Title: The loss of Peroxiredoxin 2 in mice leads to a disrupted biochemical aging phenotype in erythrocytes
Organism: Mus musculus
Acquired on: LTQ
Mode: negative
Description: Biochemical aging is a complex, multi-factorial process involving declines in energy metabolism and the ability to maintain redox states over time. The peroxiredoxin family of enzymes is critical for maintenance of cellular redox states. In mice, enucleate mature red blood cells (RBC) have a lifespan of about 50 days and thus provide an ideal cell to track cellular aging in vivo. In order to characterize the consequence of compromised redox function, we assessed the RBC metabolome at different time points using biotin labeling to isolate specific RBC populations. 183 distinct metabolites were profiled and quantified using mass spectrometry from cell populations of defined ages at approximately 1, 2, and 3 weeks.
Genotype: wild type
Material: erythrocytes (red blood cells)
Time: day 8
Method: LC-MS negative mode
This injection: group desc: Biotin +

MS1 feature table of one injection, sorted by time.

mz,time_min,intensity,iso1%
315.8,4.46,1.7e3,-
553.8,4.46,1.3e3,-
239.1,4.47,1.0e4,-
418.4,4.47,4.0e3,-
301.2,4.47,3.9e3,-
424.5,4.47,2.3e3,-
586.3,4.47,2.0e3,-
403.9,4.47,1.9e3,-
425.6,4.47,1.7e3,-
411.6,4.47,1.6e3,-
539.9,4.47,1.5e3,48
601.8,4.47,1.5e3,-
596.2,4.47,1.4e3,-
664.8,4.47,1.4e3,-
542.5,4.47,1.3e3,-
459.9,4.47,1.3e3,-
440.5,4.47,5.3e3,-
250.3,4.47,4.5e3,-
373.1,4.47,3.3e3,-
240.2,4.47,3.0e3,-
527.5,4.47,2.4e3,-
456.6,4.47,2.2e3,-
325.1,4.47,2.1e3,-
471.7,4.47,2.1e3,-
429.8,4.47,2.0e3,-
579.2,4.47,1.8e3,-
482.7,4.47,1.7e3,-
558.8,4.47,1.7e3,-
421.8,4.47,1.5e3,-
346.0,4.47,1.4e3,-
494.8,4.47,1.4e3,-
510.7,4.47,1.3e3,-
345.1,4.48,3.2e3,-
370.5,4.48,2.4e3,-
413.4,4.48,1.9e3,-
276.1,4.48,1.6e3,-
501.1,4.48,1.6e3,-
669.9,4.48,1.5e3,-
500.6,4.49,1.8e3,-
518.3,4.49,1.8e3,-
